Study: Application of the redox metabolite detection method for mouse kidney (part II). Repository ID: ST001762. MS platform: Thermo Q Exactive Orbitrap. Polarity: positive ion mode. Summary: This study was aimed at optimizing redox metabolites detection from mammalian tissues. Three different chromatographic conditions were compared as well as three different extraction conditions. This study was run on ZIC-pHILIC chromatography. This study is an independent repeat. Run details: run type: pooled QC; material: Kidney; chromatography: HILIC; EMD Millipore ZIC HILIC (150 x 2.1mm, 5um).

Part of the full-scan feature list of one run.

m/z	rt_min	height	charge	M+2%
74.096	0.19	7.3e7	1	-
74.096	0.51	5.2e7	-	-
74.096	0.56	4.4e7	-	-
124.087	0.74	1.6e6	-	-
74.096	0.94	3.9e7	-	-
74.096	1.01	3.0e7	-	-
124.087	1.21	1.6e6	-	-
74.096	1.36	2.5e7	-	-
74.096	1.39	2.4e7	-	-
74.096	1.46	2.2e7	-	-
74.096	1.54	2.1e7	-	-
74.096	1.59	2.3e7	-	-
912.574	1.71	2.0e6	1	-
385.273	1.74	5.0e6	1	-
884.543	1.74	4.5e6	1	28
836.544	1.74	3.5e6	1	-
577.519	1.74	3.4e6	1	9
904.589	1.74	2.0e6	1	26
808.513	1.74	1.7e6	1	-
89.616	1.74	1.5e6	-	-
337.273	1.74	1.3e6	-	-
887.563	1.74	1.3e6	1	-
810.526	1.74	1.1e6	1	-
812.543	1.76	7.2e6	1	-
784.513	1.76	2.9e6	1	-
627.534	1.76	1.8e6	1	17
774.542	1.79	2.5e6	1	-
724.527	1.79	2.2e6	1	17
531.407	1.79	2.0e6	1	-
84.284	1.79	1.5e6	-	-
788.520	1.79	1.1e6	1	-
766.536	1.81	5.4e6	1	-
740.522	1.81	5.0e6	1	23
764.522	1.81	4.8e6	1	-
790.537	1.81	3.2e6	1	-
748.527	1.81	2.7e6	1	-
772.527	1.81	1.4e6	1	-
864.590	1.81	1.3e6	1	-
818.604	1.83	2.4e7	1	22
790.574	1.83	1.2e7	1	-
778.574	1.83	6.2e6	1	8
814.575	1.83	4.0e6	1	-
854.568	1.83	3.7e6	1	-
89.728	1.83	3.4e6	1	-
88.176	1.83	3.3e6	-	-
86.950	1.83	2.7e6	1	-
806.568	1.86	2.6e8	1	24
792.589	1.86	2.1e8	1	16
782.569	1.86	9.8e7	1	-
810.599	1.86	2.8e7	1	18
834.599	1.86	2.4e7	1	-
832.583	1.86	1.4e7	1	-
830.569	1.86	1.3e7	1	-
816.589	1.86	1.2e7	1	-
780.553	1.86	1.0e7	1	-
89.618	1.86	8.5e6	-	-
89.617	1.86	7.9e6	-	-
768.589	1.86	7.5e6	1	21
88.065	1.86	6.9e6	-	-
804.553	1.86	6.5e6	1	-
766.572	1.86	6.2e6	1	-
88.063	1.86	6.0e6	-	-
768.552	1.86	5.9e6	1	16
89.730	1.86	3.9e6	1	-
89.728	1.86	3.4e6	1	-
86.951	1.86	3.0e6	1	-
88.175	1.86	2.9e6	-	-
706.538	1.86	2.3e6	-	-
828.552	1.86	1.3e6	1	-
87.061	1.86	1.2e6	-	-
758.569	1.88	7.8e7	1	-
760.584	1.88	4.3e7	1	12
764.558	1.88	1.3e7	1	-
732.553	1.88	8.7e6	1	-
756.553	1.88	5.7e6	1	-
744.589	1.88	3.5e6	1	-
84.285	1.88	2.4e6	-	-
84.283	1.88	2.1e6	-	-
730.539	1.88	1.3e6	1	-
87.063	1.88	1.3e6	-	-
84.509	1.88	1.2e6	-	-
89.842	1.88	1.1e6	-	-
786.600	1.91	2.1e7	1	22
746.605	1.91	3.5e6	1	-
376.259	1.91	2.6e6	1	-
718.574	1.91	1.1e6	-	-
393.285	1.93	1.1e7	1	-
421.317	1.93	2.4e6	-	-
304.175	1.95	2.5e6	1	-
720.589	1.95	1.6e6	1	-
442.037	1.95	1.2e6	-	-
734.569	1.98	3.3e7	1	12
701.559	1.98	2.1e7	1	-
583.323	1.98	1.5e6	1	-
650.438	1.98	1.3e6	-	-
703.574	2.00	4.6e7	1	11
449.347	2.00	4.3e6	1	-
811.666	2.00	1.6e6	1	-
78.174	2.00	1.5e6	-	-
601.334	2.00	1.3e6	-	-
526.293	2.03	6.3e6	1	6
452.373	2.03	2.8e6	1	-
472.342	2.03	1.2e6	-	-
568.339	2.05	1.3e7	1	9
544.339	2.05	1.2e7	1	-
546.355	2.05	3.2e6	1	-
502.292	2.05	3.0e6	1	-
510.355	2.05	2.6e6	1	-
552.402	2.05	2.0e6	1	-
580.360	2.05	1.3e6	1	-
184.073	2.05	1.2e6	-	-
446.326	2.05	1.1e6	-	-
524.371	2.08	9.8e7	1	5
520.340	2.08	3.7e7	1	-
522.356	2.08	2.6e7	1	-
426.357	2.08	1.9e7	1	-
424.342	2.08	1.3e7	1	-
428.373	2.08	9.9e6	1	5
448.342	2.08	9.2e6	-	-
454.389	2.08	3.5e6	1	-
454.292	2.08	3.5e6	-	-
482.324	2.08	3.5e6	1	-
191.164	2.08	1.9e6	-	-
789.618	2.08	1.9e6	-	-
508.376	2.08	1.7e6	-	-
478.292	2.08	1.3e6	-	-
542.323	2.08	1.3e6	-	-
331.204	2.08	1.2e6	-	-
478.327	2.08	1.2e6	-	-
566.382	2.08	1.2e6	-	-
228.195	2.08	1.1e6	-	-
400.342	2.10	3.2e7	1	3
125.015	2.10	7.6e6	-	-
538.386	2.10	1.3e6	-	-
219.122	2.10	1.2e6	-	-
113.060	2.10	1.1e6	-	-
480.344	2.10	1.1e6	-	-
398.326	2.12	5.8e6	1	-
480.308	2.12	1.5e6	-	-
236.149	2.12	1.5e6	-	-
252.078	2.12	1.2e6	-	-
496.339	2.17	1.8e8	1	5
482.360	2.17	8.1e6	1	6
494.324	2.17	3.1e6	1	-
396.310	2.17	1.5e6	1	-
115.054	2.17	1.4e6	-	-
238.099	2.20	1.7e9	1	32
125.015	2.20	2.0e7	1	30
74.096	2.20	1.2e7	-	-
239.097	2.20	7.2e6	-	-
372.310	2.20	5.4e6	1	-
220.088	2.20	3.5e6	1	35
518.322	2.20	2.5e6	-	-
241.093	2.20	2.0e6	-	-
239.089	2.20	1.6e6	-	-
116.062	2.20	1.2e6	-	-
128.062	2.20	1.1e6	-	-
179.062	2.22	7.3e6	1	34
370.295	2.24	2.1e6	1	-
238.195	2.24	2.1e6	-	-
238.072	2.24	1.1e6	-	-
416.337	2.27	1.2e6	-	-
207.057	2.29	2.4e7	1	31
343.295	2.29	4.8e6	1	-
344.279	2.29	1.9e6	-	-
368.279	2.29	1.4e6	-	-
235.090	2.29	1.3e6	-	-
224.083	2.32	2.7e8	1	32
813.683	2.32	2.0e6	1	-
400.115	2.32	2.0e6	-	-
257.094	2.32	1.7e6	-	-
300.289	2.32	1.3e6	-	-
135.101	2.34	5.2e6	-	-
254.094	2.39	3.7e7	1	31
188.074	2.39	7.1e6	1	-
253.100	2.39	5.2e6	-	-
316.248	2.39	2.0e6	1	-
251.084	2.39	2.0e6	-	-
218.066	2.39	1.6e6	-	-
152.128	2.39	1.2e6	-	-
218.138	2.39	1.1e6	-	-
230.138	2.42	2.4e6	-	-
174.112	2.42	1.8e6	-	-
315.264	2.42	1.1e6	-	-
430.126	2.44	8.4e6	1	22
619.164	2.44	2.5e6	1	-
240.105	2.44	2.2e6	-	-
223.052	2.44	1.9e6	1	33
226.143	2.44	1.8e6	-	-
400.152	2.44	1.1e6	-	-
416.110	2.46	2.7e7	1	30
239.066	2.46	1.5e7	1	-
192.159	2.46	3.3e6	1	-
461.168	2.46	2.5e6	-	-
239.148	2.46	2.0e6	-	-
216.123	2.46	1.7e6	-	-
172.097	2.46	1.6e6	-	-
206.081	2.46	1.5e6	-	-
131.049	2.46	1.4e6	-	-
231.170	2.46	1.3e6	-	-
256.175	2.46	1.2e6	-	-
288.216	2.49	3.8e6	1	-
287.232	2.49	1.6e6	1	-
240.078	2.51	4.8e7	-	-
74.096	2.51	1.7e7	-	-
242.075	2.51	1.5e7	-	-
195.057	2.54	1.1e6	-	-
237.105	2.59	1.0e7	-	-
241.081	2.59	6.5e6	1	31
221.122	2.59	1.8e6	-	-
226.099	2.59	1.1e6	-	-
195.123	2.61	9.1e6	1	-
221.110	2.64	3.8e8	1	5
222.109	2.64	2.4e6	-	-
194.081	2.66	1.4e6	1	-
221.106	2.69	3.8e6	-	-
221.102	2.69	3.2e6	-	-
167.081	2.69	2.4e6	1	-
240.060	2.76	1.4e6	1	-
238.063	2.78	4.5e6	-	-
170.045	2.86	6.3e6	1	-
188.055	2.86	4.9e6	-	-
151.096	2.88	1.0e7	1	1
251.123	2.88	6.0e6	1	-
168.123	2.88	4.2e6	1	-
332.331	2.96	1.4e6	-	-
260.185	2.98	4.7e6	1	-
316.211	2.98	4.4e6	1	-
206.066	3.00	1.4e6	-	-
180.065	3.00	1.2e6	1	-
144.982	3.08	3.1e6	1	49
430.126	3.08	2.9e6	1	-
155.081	3.08	1.1e6	-	-
102.055	3.10	1.4e6	-	-
366.212	3.10	1.2e6	1	-
123.055	3.23	2.8e8	1	-
124.052	3.23	1.8e6	-	-
205.064	3.23	1.2e6	-	-
148.042	3.27	8.2e6	1	5
153.066	3.27	6.9e6	1	-
246.169	3.37	6.8e6	1	-
250.093	3.40	1.6e7	1	-
427.117	3.40	2.2e6	1	-
233.092	3.40	1.1e6	-	-
451.265	3.42	1.2e6	1	-
445.978	3.49	2.9e7	1	13
474.009	3.49	8.2e6	1	14
226.143	3.49	1.8e6	-	-
466.907	3.52	2.8e6	1	19
450.933	3.54	2.9e6	1	12
239.175	3.59	1.2e6	1	-
413.137	3.62	1.2e6	-	-
185.092	3.66	1.1e7	1	-
434.935	3.69	6.4e6	-	-
113.071	3.69	1.4e6	-	-
123.055	3.76	2.5e6	-	-
113.071	3.81	1.7e6	1	-
413.983	3.81	1.5e6	-	-
232.154	3.86	3.0e7	1	1
257.076	3.93	6.4e6	-	-
419.964	3.95	1.8e6	-	-
150.112	3.95	1.3e6	-	-
414.006	3.98	2.7e8	1	8
814.933	3.98	8.5e6	1	24
809.978	3.98	7.4e6	1	23
442.037	3.98	6.0e6	1	-
378.968	3.98	1.4e6	-	-
418.961	4.05	1.2e7	-	-
124.087	4.10	1.3e6	-	-
134.027	4.12	5.7e6	-	-
189.123	4.12	1.5e6	1	-
172.097	4.15	2.5e6	-	-
191.048	4.17	1.7e7	1	5
190.107	4.17	1.6e6	1	-
123.055	4.17	1.4e6	-	-
210.043	4.17	1.2e6	1	-
268.103	4.19	3.4e7	1	1
134.027	4.22	7.4e6	1	7
275.015	4.24	4.1e6	1	8
180.086	4.24	3.6e6	1	-
217.118	4.24	2.1e6	1	-
220.118	4.34	3.3e7	1	1
257.113	4.34	3.3e6	1	-
171.076	4.36	1.1e6	-	-
139.050	4.49	1.8e6	-	-
289.055	4.51	1.5e6	1	-
136.062	4.54	3.4e7	1	-
176.092	4.56	2.1e6	1	-
334.113	4.56	1.7e6	1	-
166.086	4.58	4.6e6	-	-
166.086	4.73	2.1e7	-	-
158.117	4.73	6.4e6	-	-
114.066	4.78	2.2e7	1	-
218.138	4.78	2.1e7	1	1
416.111	4.78	2.7e6	1	31
166.086	4.90	4.3e7	1	-
158.117	4.90	2.0e7	-	-
120.081	4.90	1.3e7	1	-
212.095	4.90	2.6e6	-	-
141.066	4.90	2.5e6	-	-
113.035	4.90	2.3e6	1	-
176.113	4.93	5.2e6	-	-
413.137	4.93	2.7e6	1	3
245.076	4.93	1.3e6	1	-
129.105	4.93	1.1e6	-	-
159.121	5.00	1.7e6	1	-
302.124	5.05	3.2e6	1	-
229.154	5.05	1.1e6	1	-
427.074	5.07	4.7e6	1	9
159.028	5.12	8.0e6	-	-
138.043	5.12	3.1e6	-	-
360.201	5.12	1.2e6	1	-
137.040	5.15	1.7e6	-	-
137.046	5.20	2.7e8	1	-
182.104	5.20	1.7e7	1	-
138.043	5.20	3.7e6	1	-
273.084	5.20	3.4e6	1	-
201.052	5.20	1.2e6	1	-
148.060	5.22	2.5e6	1	-
137.051	5.24	1.9e6	-	-
137.041	5.27	2.2e6	-	-
295.066	5.34	1.2e7	1	1
159.028	5.37	1.5e7	1	-
175.002	5.37	6.2e6	1	8
401.250	5.44	1.7e6	1	-
121.072	5.47	4.4e6	1	-
268.140	5.47	3.4e6	1	-
162.076	5.49	7.0e6	-	-
262.164	5.52	1.2e7	1	1
139.119	5.54	1.8e6	-	-
144.102	5.59	5.1e7	1	-
217.068	5.59	1.7e6	1	-
132.102	5.61	2.6e7	1	-
130.050	5.61	5.4e6	-	-
86.096	5.61	4.2e6	1	-
298.114	5.61	1.2e6	1	-
76.076	5.61	1.1e6	-	-
212.113	5.64	1.6e6	-	-
219.170	5.64	1.1e6	1	-
116.071	5.69	3.9e6	-	-
130.050	5.71	1.2e7	-	-
184.058	5.71	1.3e6	1	-
271.140	5.76	2.1e6	1	-
138.049	5.79	3.8e6	1	-
76.076	5.79	2.5e6	-	-
130.050	5.81	1.5e7	1	-
162.076	5.84	2.1e8	1	1
116.071	5.84	7.4e6	1	-
204.115	5.84	2.1e6	-	-
292.073	5.84	1.7e6	1	-
314.145	5.86	6.7e6	-	-
407.184	5.86	1.9e6	1	-
118.081	5.86	1.6e6	-	-
472.124	5.86	1.3e6	-	-
193.155	5.88	4.3e6	1	-
84.044	5.88	2.4e6	-	-
204.123	5.91	2.9e8	1	1
307.043	5.91	7.4e6	-	-
145.049	5.91	6.0e6	-	-
430.157	5.93	1.6e7	1	3
560.154	5.93	2.4e6	-	-
198.087	5.93	2.2e6	-	-
85.028	5.96	1.1e6	-	-
321.202	5.98	4.3e6	1	-
575.125	5.98	3.1e6	1	10
138.043	5.98	1.8e6	-	-
204.134	5.98	1.4e6	-	-
137.046	6.01	1.3e8	1	-
269.088	6.01	7.2e7	1	1
559.151	6.01	1.1e7	-	-
118.090	6.01	7.9e6	-	-
118.081	6.01	5.8e6	-	-
537.169	6.01	4.8e6	1	-
118.092	6.01	4.1e6	-	-
139.119	6.01	2.1e6	-	-
118.094	6.01	1.4e6	-	-
315.149	6.01	1.1e6	-	-
118.074	6.01	1.1e6	-	-
74.096	6.03	5.2e6	-	-
118.119	6.03	1.7e6	-	-
118.082	6.06	8.9e6	-	-
118.086	6.10	1.3e9	1	-
119.089	6.10	7.7e7	1	-
235.165	6.10	4.3e7	1	1
291.069	6.10	1.4e7	-	-
257.147	6.13	1.2e6	-	-
118.053	6.15	2.1e6	-	-
118.120	6.18	3.0e6	-	-
118.098	6.18	1.3e6	-	-
473.178	6.20	1.7e6	-	-
150.058	6.25	2.1e7	1	-
188.070	6.25	5.3e6	1	-
138.055	6.25	4.9e6	-	-
130.159	6.25	4.0e6	-	-
133.032	6.25	3.2e6	-	-
156.072	6.25	2.6e6	-	-
248.149	6.28	2.8e7	1	1
205.097	6.28	9.6e6	1	-
189.087	6.28	6.7e6	1	-
211.069	6.28	1.4e6	-	-
